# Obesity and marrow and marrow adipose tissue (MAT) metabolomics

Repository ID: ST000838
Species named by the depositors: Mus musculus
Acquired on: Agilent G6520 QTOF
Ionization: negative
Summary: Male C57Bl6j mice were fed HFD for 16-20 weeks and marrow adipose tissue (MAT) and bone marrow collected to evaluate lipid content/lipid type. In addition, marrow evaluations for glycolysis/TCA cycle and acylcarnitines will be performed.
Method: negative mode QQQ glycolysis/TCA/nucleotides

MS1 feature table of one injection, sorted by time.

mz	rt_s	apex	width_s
546.319	1608	3.5e2	12
671.330	1609	4.7e2	8
485.272	1609	4.4e2	11
418.228	1610	7.0e2	10
637.342	1610	3.9e2	5
635.363	1611	6.3e2	5
663.340	1611	5.0e2	12
195.811	1611	4.7e2	14
279.231	1611	4.0e2	6
353.862	1611	3.9e2	9
475.285	1612	5.4e2	8
164.836	1612	4.8e2	5
332.918	1614	4.5e2	8
472.254	1616	7.0e2	8
446.243	1616	6.9e2	20
532.319	1616	6.8e2	16
531.316	1616	6.0e2	13
460.236	1616	5.3e2	18
491.272	1617	6.7e2	31
155.948	1617	6.2e2	7
464.275	1617	6.1e2	7
256.240	1617	5.9e2	16
681.351	1617	5.6e2	20
665.338	1617	4.7e2	17
591.336	1617	4.5e2	13
506.297	1617	4.5e2	16
579.330	1617	3.6e2	18
401.197	1617	3.5e2	5
517.285	1618	8.5e2	16
449.293	1618	8.4e2	54
434.299	1618	7.1e2	14
195.814	1618	6.4e2	11
156.944	1618	5.2e2	20
368.889	1618	4.5e2	16
261.057	1618	4.0e2	10
476.336	1618	3.9e2	11
532.310	1619	5.3e2	11
394.976	1619	4.5e2	17
637.335	1620	6.1e2	18
257.928	1621	8.3e2	53
412.827	1621	6.3e2	17
661.372	1621	4.9e2	43
474.847	1622	6.7e2	7
419.216	1622	5.7e2	19
538.961	1623	6.4e2	7
502.263	1623	5.4e2	14
673.336	1623	5.0e2	13
605.338	1623	4.5e2	8
253.020	1623	4.4e2	12
729.357	1623	4.2e2	11
518.292	1623	3.8e2	7
419.278	1623	3.6e2	6
444.974	1624	5.9e2	28
445.237	1624	5.9e2	7
459.311	1624	4.6e2	22
635.360	1625	7.9e2	33
408.284	1625	7.4e2	12
390.255	1625	6.7e2	45
233.058	1625	5.0e2	7
367.890	1625	4.9e2	11
471.265	1625	4.8e2	16
514.296	1625	4.7e2	28
664.343	1625	3.6e2	9
447.270	1626	7.8e2	8
475.276	1626	6.1e2	9
435.285	1626	5.6e2	57
458.227	1626	5.0e2	21
544.299	1626	3.7e2	17
199.170	1627	5.0e2	14
460.244	1627	3.9e2	9
529.295	1628	8.6e2	24
345.090	1628	6.3e2	28
341.032	1628	4.4e2	18
309.105	1628	4.2e2	34
486.263	1630	5.6e2	14
398.868	1630	5.3e2	11
339.034	1632	7.6e2	23
348.878	1632	5.7e2	30
472.252	1633	6.0e2	36
516.293	1633	5.8e2	36
419.279	1633	4.3e2	11
665.348	1633	3.8e2	13
327.017	1634	8.6e2	41
486.256	1634	7.2e2	31
130.992	1634	7.1e2	10
464.270	1634	6.2e2	41
253.021	1634	5.9e2	11
199.805	1634	5.7e2	75
475.285	1634	5.2e2	12
416.274	1634	5.1e2	10
194.909	1634	5.0e2	6
253.217	1635	8.6e2	8
477.277	1635	6.7e2	9
499.287	1635	6.4e2	9
155.946	1635	5.8e2	45
637.344	1635	5.3e2	5
591.338	1635	5.1e2	13
130.995	1635	4.5e2	11
444.868	1635	4.4e2	6
534.809	1635	4.2e2	23
671.335	1636	7.0e2	34
279.234	1636	6.9e2	36
673.342	1636	5.6e2	52
408.277	1636	5.5e2	7
180.991	1636	5.3e2	41
313.910	1636	5.0e2	15
506.305	1636	5.0e2	18
727.364	1636	4.1e2	28
532.318	1637	6.3e2	36
697.351	1637	4.5e2	85
412.830	1638	5.2e2	7
309.100	1638	4.4e2	11
332.917	1638	4.3e2	18
358.159	1638	3.7e2	12
502.271	1639	7.0e2	11
434.296	1639	6.5e2	7
372.868	1639	6.2e2	23
485.269	1639	5.6e2	34
419.217	1639	4.9e2	8
456.836	1639	4.3e2	24
326.024	1639	3.7e2	11
119.034	1640	5.3e2	12
447.277	1641	6.7e2	23
402.999	1641	5.1e2	13
367.890	1641	4.4e2	24
276.935	1641	3.8e2	11
199.173	1641	3.8e2	8
505.288	1642	8.3e2	7
637.335	1642	6.9e2	23
499.279	1642	5.6e2	13
420.233	1642	4.1e2	9
517.285	1643	7.3e2	15
330.917	1643	6.1e2	9
339.202	1644	6.7e2	7
269.248	1644	6.1e2	24
491.267	1644	5.5e2	6
546.317	1644	4.9e2	18
475.282	1644	4.7e2	18
527.288	1644	4.0e2	9
394.977	1644	4.0e2	5
249.976	1645	6.3e2	15
681.360	1645	3.5e2	8
397.865	1646	5.6e2	25
471.260	1646	3.8e2	10
579.332	1647	5.5e2	43
727.362	1647	4.0e2	18
250.979	1647	3.9e2	9
477.265	1647	3.9e2	10
446.240	1648	6.6e2	19
671.332	1648	5.2e2	5
440.875	1648	4.2e2	7
511.290	1648	3.8e2	19
339.036	1649	7.9e2	29
335.904	1650	7.7e2	43
486.256	1650	6.5e2	22
499.282	1650	5.7e2	34
214.914	1650	4.7e2	10
460.229	1650	4.3e2	5
617.347	1650	4.0e2	11
335.901	1651	7.5e2	7
136.936	1651	6.1e2	93
447.270	1651	5.6e2	15
345.093	1651	5.6e2	12
485.275	1651	4.5e2	10
241.219	1652	6.9e2	9
502.273	1652	5.4e2	19
341.032	1653	3.4e2	10
473.265	1654	7.7e2	8
416.268	1654	4.3e2	14
465.264	1654	4.3e2	7
380.978	1655	8.0e2	42
517.278	1655	5.3e2	8
348.875	1655	5.0e2	20
474.270	1655	4.9e2	5
297.152	1656	7.0e2	5
314.909	1656	6.1e2	10
261.058	1656	4.7e2	21
534.809	1657	3.6e2	9
397.872	1659	5.1e2	34
505.282	1660	7.6e2	45
259.924	1660	5.1e2	8
544.312	1660	3.6e2	8
636.362	1661	4.4e2	41
506.294	1661	3.5e2	7
491.270	1662	5.9e2	25
208.074	1662	3.7e2	11
490.282	1663	7.9e2	98
348.882	1663	6.0e2	6
372.871	1663	4.7e2	16
156.948	1663	4.1e2	6
280.986	1664	8.1e2	27
371.875	1664	8.0e2	7
345.090	1664	7.2e2	7
276.933	1664	6.1e2	40
211.934	1664	4.9e2	13
464.277	1664	4.0e2	4
663.337	1665	5.0e2	9
130.993	1666	6.5e2	57
412.826	1667	6.2e2	44
313.909	1667	5.4e2	15
